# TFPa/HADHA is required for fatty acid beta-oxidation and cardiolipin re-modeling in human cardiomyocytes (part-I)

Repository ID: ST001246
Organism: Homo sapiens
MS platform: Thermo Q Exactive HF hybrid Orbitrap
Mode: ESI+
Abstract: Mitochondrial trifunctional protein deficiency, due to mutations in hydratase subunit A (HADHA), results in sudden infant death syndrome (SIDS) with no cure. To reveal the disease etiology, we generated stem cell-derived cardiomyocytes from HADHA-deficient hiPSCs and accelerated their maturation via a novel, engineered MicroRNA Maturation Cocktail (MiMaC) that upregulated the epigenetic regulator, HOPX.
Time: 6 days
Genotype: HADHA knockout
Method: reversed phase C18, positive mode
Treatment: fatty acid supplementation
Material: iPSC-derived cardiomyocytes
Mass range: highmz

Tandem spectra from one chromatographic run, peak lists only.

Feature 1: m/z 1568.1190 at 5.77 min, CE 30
Peak m/z  Intensity
-------------------
86.0967   100
118.1025  68
184.0730  999
304.1982  169
304.2328  107
363.2910  404
364.2644  112
389.3069  98
657.5856  130
710.9479  89
1045.0153 80

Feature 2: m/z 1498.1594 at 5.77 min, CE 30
Peak m/z  Intensity
-------------------
86.0964   83
124.9998  32
184.0733  999
304.2063  22
604.5375  21
746.6063  224

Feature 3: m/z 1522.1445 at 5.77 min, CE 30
Peak m/z  Intensity
-------------------
81.0698   43
85.6998   24
86.0961   97
95.0854   52
97.1010   30
98.9841   28
146.9811  41
184.0734  999
187.1765  27
241.7699  28
304.2184  105
333.3528  36
364.2583  27
389.3061  110
390.2756  38
603.5333  49
629.5467  155
709.5101  49
746.6031  32
769.5851  123
770.6071  172
783.8989  27

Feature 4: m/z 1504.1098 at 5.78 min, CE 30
Peak m/z  Intensity
-------------------
79.0544   128
81.0700   165
91.0542   37
93.0700   182
95.0856   172
107.0856  70
109.1011  49
119.0852  57
121.1014  69
131.0854  46
184.0734  234
248.8664  39
279.2685  35
304.2249  133
363.2891  470
364.2615  400
389.3056  999
390.2763  216
574.3511  36
611.5360  203
713.1542  41
752.5574  66

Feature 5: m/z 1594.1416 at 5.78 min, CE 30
Peak m/z  Intensity
-------------------
79.0544   106
81.0699   131
85.0315   74
91.0539   93
93.0699   128
95.0856   152
97.1008   75
107.0854  242
121.1013  85
135.1167  95
140.7591  77
184.0734  387
279.2676  83
304.2203  253
363.2885  532
364.2609  442
364.8650  74
389.3043  999
390.2759  416
611.5365  124
657.5773  253
752.5498  95

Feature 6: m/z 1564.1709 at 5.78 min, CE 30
Peak m/z  Intensity
-------------------
73.5665   28
86.0966   92
175.4326  27
184.0734  999
304.2232  116
514.0447  23
685.4874  28
812.6212  168
1436.4680 27

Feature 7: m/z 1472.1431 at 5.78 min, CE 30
Peak m/z  Intensity
-------------------
86.0963   48
184.0733  999
304.2038  211
331.7811  33
380.3145  34
627.6769  36
713.1409  59
720.6000  43
746.6042  173
796.5138  80

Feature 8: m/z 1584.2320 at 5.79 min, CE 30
Peak m/z  Intensity
-------------------
71.0728   19
73.0691   19
82.2721   19
86.0963   83
96.3473   18
96.9801   19
103.2431  24
125.0003  25
157.3306  18
184.0733  999
304.2040  114
333.3778  21
711.7951  25
746.6042  41
1002.1174 24
1415.1620 22
1536.0963 22
1584.2275 43

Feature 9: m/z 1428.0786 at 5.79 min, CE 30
Peak m/z  Intensity
-------------------
92.9861   127
95.0853   132
295.2950  158
304.2128  824
313.2718  927
363.2889  695
364.2625  312
389.3063  999
710.8942  230

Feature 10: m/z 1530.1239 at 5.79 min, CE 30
Peak m/z  Intensity
-------------------
79.0537   71
79.8917   55
80.7739   65
81.0697   80
93.0698   110
95.0860   72
97.0647   68
105.0700  70
107.0856  63
121.1005  99
184.0733  752
279.0310  67
304.1913  159
363.2883  258
389.3054  999
390.2782  678
495.8207  68
508.1730  63
637.5594  84
713.4485  97
1477.2836 88

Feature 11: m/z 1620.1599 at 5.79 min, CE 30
Peak m/z  Intensity
-------------------
70.0143   266
70.5969   285
79.9140   242
94.4244   268
95.0082   283
100.1690  230
112.8646  279
304.1877  722
304.2284  664
389.3051  999
450.5326  265
631.4596  254
710.9734  396
754.5776  269
822.2343  317
1319.7668 310

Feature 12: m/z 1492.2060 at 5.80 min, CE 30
Peak m/z  Intensity
-------------------
86.0965   79
104.1073  17
125.0002  39
184.0534  13
184.0734  999
198.0895  13
304.2075  44
467.4695  13
746.6061  211
1492.2140 67

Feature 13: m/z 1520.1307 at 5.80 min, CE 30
Peak m/z  Intensity
-------------------
70.5106   70
86.0963   103
110.5779  72
113.1647  84
146.9817  168
169.4576  90
184.0731  999
304.2266  330
313.2742  132
314.2757  93
595.0063  82
659.5900  92
709.5147  263
712.7591  98
768.5872  557

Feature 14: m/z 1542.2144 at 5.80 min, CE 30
Peak m/z  Intensity
-------------------
86.0964   129
124.9998  32
146.9821  26
172.8756  14
184.0733  999
304.2202  81
386.5454  14
564.9850  15
643.6247  17
709.5162  16
712.7431  24
746.6025  107
768.5811  26
796.6170  91

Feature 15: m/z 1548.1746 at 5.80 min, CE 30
Peak m/z  Intensity
-------------------
86.0964   57
109.3778  41
121.4858  47
145.9944  38
166.6505  43
167.3569  41
168.7286  41
184.0734  999
198.7635  42
230.7204  47
304.2221  163
395.5048  49
796.5120  193

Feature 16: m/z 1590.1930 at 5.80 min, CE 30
Peak m/z  Intensity
-------------------
86.0963   87
89.7258   56
101.2474  54
124.9999  66
148.0425  45
184.0735  999
304.2104  285
379.1461  56
480.1492  49
711.7269  79
711.8623  79
838.6427  85
922.8693  60

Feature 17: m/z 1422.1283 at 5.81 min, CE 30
Peak m/z  Intensity
-------------------
184.0737  999
304.1886  49
304.2214  174
727.1893  50
746.6125  173
1315.8590 51

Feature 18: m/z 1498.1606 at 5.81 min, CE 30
Peak m/z  Intensity
-------------------
86.0970   45
131.0268  35
154.1270  33
184.0733  999
304.2016  199
360.4318  38
746.5978  172
822.5352  56

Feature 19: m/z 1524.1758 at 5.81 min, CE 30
Peak m/z  Intensity
-------------------
86.0962   57
88.0499   43
95.0305   43
106.5497  40
110.9409  44
159.3252  50
182.2637  57
184.0737  999
304.2291  94
464.0760  57
555.2258  55
746.6029  101
772.6153  94

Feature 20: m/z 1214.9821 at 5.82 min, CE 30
Peak m/z  Intensity
-------------------
72.9879   13
122.0203  13
136.0011  15
252.2682  92
264.2684  999
271.1988  14
282.2781  125
304.1981  64
304.2330  16
504.5081  18
516.5130  60
534.5243  530

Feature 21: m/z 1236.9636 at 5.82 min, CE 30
Peak m/z  Intensity
-------------------
304.1958  33
335.4007  14
391.2095  14
574.4199  23
574.5165  443
685.4356  999
800.3804  15
1125.2856 16

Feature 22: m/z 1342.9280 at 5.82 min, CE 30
Peak m/z  Intensity
-------------------
188.9543  39
304.2030  237
383.1415  82
439.2037  383
495.2655  999
551.3267  619
588.7833  43
607.3885  575
637.5530  41
663.4526  801
674.7797  46
711.8736  69
1010.8976 45

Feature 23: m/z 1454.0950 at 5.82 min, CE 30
Peak m/z  Intensity
-------------------
76.8990   145
93.0693   148
93.0766   147
160.8616  149
304.1974  666
304.2344  172
313.2729  696
363.2885  254
364.2595  159
364.9078  169
389.3009  999
390.2745  348
710.8700  218

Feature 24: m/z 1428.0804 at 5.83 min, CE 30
Peak m/z  Intensity
-------------------
123.8666  203
304.2144  999
313.2727  807
334.1904  225
359.0769  205
363.2880  829
389.3035  384
390.2752  275
424.3714  233
682.4767  219

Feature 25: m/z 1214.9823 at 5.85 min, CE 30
Peak m/z  Intensity
-------------------
134.9135  18
252.2684  103
264.2687  999
282.2787  161
304.1976  55
516.5103  81
534.5240  602
600.8602  23
631.3223  19
978.5541  22
1162.3514 25

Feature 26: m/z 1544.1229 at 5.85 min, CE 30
Peak m/z  Intensity
-------------------
81.9064   103
83.0856   188
95.0851   159
109.1011  157
153.8155  102
163.6313  115
164.0083  124
184.0735  999
246.4235  111
304.2182  673
313.2731  631
339.2888  885
364.2613  470
416.5165  99
474.5398  104
561.5236  138
572.7642  123
657.5797  507
700.8784  111
774.5350  176
792.5484  146
907.4078  114

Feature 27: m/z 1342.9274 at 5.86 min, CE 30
Peak m/z  Intensity
-------------------
136.9283  64
304.1868  142
304.2261  151
439.2048  291
495.2644  784
551.3292  560
607.3937  567
663.4546  999
688.4694  70
715.7254  87
850.7463  74

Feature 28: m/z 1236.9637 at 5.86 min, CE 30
Peak m/z  Intensity
-------------------
304.2015  402
328.1309  75
574.5165  680
685.4398  999
712.3366  101
784.1111  77

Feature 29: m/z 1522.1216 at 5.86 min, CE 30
Peak m/z  Intensity
-------------------
71.0857   32
73.6209   26
79.0546   28
81.0698   49
86.0963   31
91.0546   41
93.0698   100
95.0862   40
133.1019  30
133.7518  27
184.0739  133
304.2220  151
361.2729  234
392.2918  137
629.5505  999
723.6533  31
770.5725  35

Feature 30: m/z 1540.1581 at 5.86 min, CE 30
Peak m/z  Intensity
-------------------
70.7724   22
81.0696   30
86.0963   90
95.0859   27
121.1012  26
184.0733  999
191.7941  26
304.2233  67
454.0913  26
629.5501  655
836.3271  28
838.6452  189
1186.9174 26

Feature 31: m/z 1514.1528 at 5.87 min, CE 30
Peak m/z  Intensity
-------------------
86.0964   82
88.1365   17
104.1074  16
115.1378  16
125.0004  25
184.0734  999
191.2900  13
194.2121  16
304.1974  80
557.2846  20
712.2980  24
812.6203  139
1044.2426 16

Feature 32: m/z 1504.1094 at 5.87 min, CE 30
Peak m/z  Intensity
-------------------
79.0544   141
81.0700   251
91.0542   176
93.0700   181
95.0857   147
97.0650   125
105.0698  95
107.0854  99
109.1015  56
119.0858  130
121.1012  102
133.1012  147
157.1018  60
184.0732  52
203.1798  139
294.3159  171
304.2154  135
307.3000  115
361.2737  999
392.2922  639
611.5399  154
752.5598  134

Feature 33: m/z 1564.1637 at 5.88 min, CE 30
Peak m/z  Intensity
-------------------
71.8224   12
86.0965   101
94.8882   13
110.2560  13
124.9999  22
127.4089  13
184.0734  999
276.6169  14
291.6473  16
304.2192  66
332.5602  13
437.6481  14
629.5518  23
653.5475  50
657.6729  13
711.8387  22
794.5648  15
812.6159  270
1062.3453 13

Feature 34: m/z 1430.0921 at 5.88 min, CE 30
Peak m/z  Intensity
-------------------
88.0785   65
121.1021  106
170.1727  70
292.2999  66
304.2115  355
312.3334  73
313.2712  114
339.2881  999
361.2734  263
364.2597  111
390.2766  328
537.5241  83
561.5227  86
587.5424  132
711.9899  98
728.5734  101

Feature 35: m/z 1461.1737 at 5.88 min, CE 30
Peak m/z  Intensity
-------------------
86.0963   74
101.1039  11
125.0001  23
184.0734  999
199.0959  12
304.2179  56
529.9256  12
706.7921  11
759.6357  78
938.0533  10
1188.3649 12
1304.2048 11

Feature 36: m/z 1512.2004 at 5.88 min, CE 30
Peak m/z  Intensity
-------------------
86.0964   60
124.9998  34
184.0734  999
185.0769  64
304.1920  31
304.2346  15
759.6330  46
760.6212  44

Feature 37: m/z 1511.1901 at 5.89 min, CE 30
Peak m/z  Intensity
-------------------
86.0964   71
124.9996  39
184.0734  999
304.2036  34
759.6332  83

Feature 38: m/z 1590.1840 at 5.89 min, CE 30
Peak m/z  Intensity
-------------------
86.0965   93
99.6183   16
117.8995  17
125.0002  27
129.2673  15
129.3192  15
140.5214  14
184.0733  999
209.0828  17
304.2214  74
317.4470  16
375.6649  19
812.6251  19
838.6320  219

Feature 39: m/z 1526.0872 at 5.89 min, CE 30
Peak m/z  Intensity
-------------------
86.0570   28
95.0863   36
120.9662  305
139.2819  30
145.9985  41
164.0085  270
184.0732  379
304.2087  188
361.2746  42
405.8668  31
463.2200  96
564.4935  27
611.5413  35
630.5519  55
631.5590  113
632.5636  35
633.5212  230
651.5315  31
712.7399  43
731.4979  350
774.5396  999
1190.9612 37

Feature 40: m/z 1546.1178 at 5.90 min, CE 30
Peak m/z  Intensity
-------------------
80.9996   83
81.0697   122
95.0858   118
120.9659  150
160.0872  82
164.0089  107
184.0736  792
218.4973  78
224.0248  80
304.2256  336
339.2890  105
350.7053  90
361.2745  187
392.2886  87
653.5540  999
674.0220  89
710.9684  131
741.4907  92
751.8974  99
775.5262  123
782.4690  86
793.5488  135

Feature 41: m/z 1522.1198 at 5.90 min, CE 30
Peak m/z  Intensity
-------------------
71.0854   47
79.0543   76
81.0699   121
83.0855   41
85.1011   37
91.0542   74
93.0697   95
95.0856   127
97.1010   41
105.0697  38
107.0857  70
109.1012  48
119.0856  56
121.1012  58
133.1011  38
184.0737  107
203.1789  36
294.3163  54
307.2991  38
361.2736  308
392.2929  171
629.5500  999

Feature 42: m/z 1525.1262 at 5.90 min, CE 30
Peak m/z  Intensity
-------------------
78.0701   42
81.0701   118
85.7408   45
86.0962   57
91.0537   63
93.0699   51
95.0855   80
184.0734  999
214.0355  53
304.1827  69
304.2202  223
349.3586  57
361.2744  223
362.2778  200
392.2946  86
393.2958  70
629.5490  243
630.5534  774
631.5574  560
632.5554  92
711.0184  49
1449.0360 60

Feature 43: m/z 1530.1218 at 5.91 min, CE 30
Peak m/z  Intensity
-------------------
79.0543   155
81.0700   255
83.0856   92
91.0543   238
93.0702   215
95.0855   279
105.0697  134
107.0853  128
119.0856  135
121.1009  152
133.1012  124
184.0733  347
203.1799  110
294.3166  223
304.2159  110
307.2989  151
361.2737  758
387.2892  999
392.2926  739
611.5379  112
637.5551  113
778.5678  98

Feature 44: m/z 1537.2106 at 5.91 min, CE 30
Peak m/z  Intensity
-------------------
70.8462   12
86.0963   93
104.1067  16
124.9994  14
132.6020  12
146.9818  22
175.9696  14
184.0735  999
225.8833  14
280.2656  17
304.1946  50
348.6245  16
759.6391  31
784.5717  56
785.6406  67
925.0139  14

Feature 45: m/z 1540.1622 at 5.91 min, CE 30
Peak m/z  Intensity
-------------------
78.4530   13
86.0968   86
88.3734   19
104.4331  19
111.3906  16
125.0004  23
173.6294  14
184.0732  999
294.9028  17
298.1254  15
304.1983  50
629.5507  237
762.5983  97
786.5995  20
812.6173  33
838.6305  58
1057.3418 18
1095.5033 19

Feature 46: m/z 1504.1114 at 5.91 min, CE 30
Peak m/z  Intensity
-------------------
79.0543   57
81.0699   89
91.0543   81
93.0699   66
95.0854   76
105.0699  55
107.0858  48
109.1013  31
119.0856  72
121.1012  54
129.0548  44
131.0854  31
133.1010  47
203.1794  64
269.2264  45
294.3158  92
307.2996  63
361.2736  999
392.2924  573
484.2832  45
611.5393  187
752.5585  110

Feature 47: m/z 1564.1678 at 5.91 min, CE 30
Peak m/z  Intensity
-------------------
86.0965   73
124.9996  45
184.0734  999
304.2027  38
712.4808  10
812.6160  256

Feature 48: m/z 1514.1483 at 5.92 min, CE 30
Peak m/z  Intensity
-------------------
86.0964   81
104.1071  10
124.9998  36
184.0734  999
185.0768  11
762.6010  179
812.6122  15

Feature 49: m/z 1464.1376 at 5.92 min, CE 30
Peak m/z  Intensity
-------------------
86.0965   70
89.0930   16
125.0005  50
184.0734  999
185.0777  32
304.1930  35
304.2274  18
479.1890  17
762.6071  119
763.6037  141
982.7448  16
1110.1259 25
1151.2523 17
1433.4420 17

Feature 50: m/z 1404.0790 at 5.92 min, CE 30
Peak m/z  Intensity
-------------------
192.1771  70
304.2251  343
313.2737  172
339.2890  999
364.2609  345
561.5218  138

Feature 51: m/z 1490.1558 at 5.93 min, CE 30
Peak m/z  Intensity
-------------------
86.0966   83
87.9090   11
124.9998  23
184.0735  999
304.1860  23
304.2254  49
363.9453  13
546.7385  13
713.0190  14
737.8025  15
762.5995  178

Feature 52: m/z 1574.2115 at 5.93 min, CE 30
Peak m/z  Intensity
-------------------
86.0966   93
125.0000  46
184.0735  999
222.9483  11
271.3894  13
304.2251  24
762.5977  106
812.6205  90
1574.2065 79

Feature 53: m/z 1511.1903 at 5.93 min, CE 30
Peak m/z  Intensity
-------------------
86.0963   62
125.0002  29
184.0734  999
304.1932  14
304.2325  11
759.6359  81

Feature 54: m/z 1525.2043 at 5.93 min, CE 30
Peak m/z  Intensity
-------------------
71.0729   13
86.0965   98
104.1072  12
124.9999  52
184.0734  999
185.0770  57
198.0891  15
304.1971  14
630.5527  12
762.6013  87
763.6034  88
1525.2048 65

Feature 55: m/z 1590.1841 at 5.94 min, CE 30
Peak m/z  Intensity
-------------------
78.3636   26
86.0965   49
102.2633  26
102.8722  24
103.5434  29
104.1806  21
105.5951  25
119.4761  30
124.9989  33
175.1767  26
184.0734  999
235.3843  28
288.0286  28
304.1950  100
304.2318  34
389.2472  26
711.0043  31
812.6111  41
838.6281  36
839.6326  46

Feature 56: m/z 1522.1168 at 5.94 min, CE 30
Peak m/z  Intensity
-------------------
71.0854   16
79.0543   15
81.0697   43
86.0964   80
93.0697   20
95.0854   51
109.1008  18
121.1012  23
124.9998  50
184.0734  999
185.0766  51
294.3143  18
304.1931  35
361.2736  175
392.2926  96
611.5388  21
629.5498  599
712.6476  14
759.6341  43
760.6227  20
762.5964  47
763.6001  48

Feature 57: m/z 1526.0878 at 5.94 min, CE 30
Peak m/z  Intensity
-------------------
86.0965   99
120.9660  30
124.9998  51
164.0087  42
184.0734  999
185.0770  134
186.0777  24
304.1971  21
633.5220  25
731.4991  59
762.6009  56
763.6042  104
764.6088  70
774.5397  160

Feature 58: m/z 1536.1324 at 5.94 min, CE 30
Peak m/z  Intensity
-------------------
86.0964   155
87.1728   20
95.0856   32
102.6285  19
109.1010  25
123.1173  23
146.9819  580
184.0734  377
304.2099  129
579.5344  155
601.5156  260
712.6522  34
725.5102  262
784.5825  999
1454.1681 31

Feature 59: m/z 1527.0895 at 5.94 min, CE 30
Peak m/z  Intensity
-------------------
86.0965   98
95.0856   14
107.5424  15
120.9662  106
125.0003  56
164.0082  87
184.0734  999
185.0770  153
186.0773  92
304.1945  16
304.2250  25
633.5182  29
634.5211  23
731.4958  73
732.5010  72
752.7097  15
762.5950  52
763.6005  80
764.6095  89
765.6033  19
774.5396  193
775.5446  174

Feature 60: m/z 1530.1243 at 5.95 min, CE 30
Peak m/z  Intensity
-------------------
79.0541   178
81.0697   178
91.0542   137
93.0698   146
95.0854   179
105.0703  47
107.0855  54
119.0854  124
121.1009  117
131.0856  50
133.1010  58
184.0735  363
294.3147  168
304.2104  162
307.2997  99
361.2740  711
387.2899  999
392.2925  807
418.3055  48
611.5380  109
637.5510  174
778.5609  46

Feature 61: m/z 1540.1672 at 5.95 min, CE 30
Peak m/z  Intensity
-------------------
86.0965   81
104.1069  13
125.0000  37
184.0734  999
304.1943  12
762.6012  107
788.6176  108

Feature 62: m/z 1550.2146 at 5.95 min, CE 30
Peak m/z  Intensity
-------------------
71.0731   13
86.0965   113
104.1070  13
125.0000  65
184.0734  999
185.0767  59
198.0889  13
304.2155  14
762.6004  37
763.6069  40
788.6146  39
789.6244  28

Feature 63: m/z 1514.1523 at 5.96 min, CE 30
Peak m/z  Intensity
-------------------
86.0965   76
124.9999  43
146.9811  17
184.0734  999
304.2014  16
762.6013  224
785.5898  11
